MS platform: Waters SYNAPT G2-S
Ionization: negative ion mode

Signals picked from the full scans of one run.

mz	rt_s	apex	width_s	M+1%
484.791	594	4.6e2	52	-
668.760	594	4.1e2	28	-
698.782	594	4.1e2	76	-
626.778	594	2.5e2	76	-
636.808	599	7.7e2	64	-
238.815	599	7.0e2	65	-
652.782	599	5.3e2	33	-
766.764	599	4.7e2	69	-
145.931	599	4.5e2	28	-
746.789	599	4.5e2	52	-
730.813	599	3.7e2	48	-
341.193	599	3.6e2	28	-
578.867	599	3.3e2	56	-
814.702	599	3.3e2	40	-
788.752	599	3.2e2	44	-
313.836	599	3.1e2	40	-
172.991	599	3.1e2	104	-
600.780	599	3.0e2	33	-
364.786	599	2.3e2	28	-
542.739	599	2.0e2	36	-
750.790	599	1.9e2	40	-
228.884	599	1.7e2	51	-
416.872	602	8.4e2	60	-
407.186	602	6.2e2	61	-
198.865	602	5.1e2	68	-
458.771	602	4.2e2	41	-
756.809	602	4.2e2	45	-
830.664	602	3.4e2	32	-
184.864	602	3.3e2	73	-
246.039	602	2.7e2	98	-
298.886	602	2.7e2	60	-
453.927	602	2.6e2	84	-
212.001	602	2.5e2	48	-
368.797	602	2.2e2	25	-
664.832	602	1.6e2	20	-
798.707	606	5.0e2	33	-
390.784	606	4.6e2	36	-
526.768	606	4.3e2	104	-
254.809	606	4.0e2	65	-
266.881	606	3.3e2	61	-
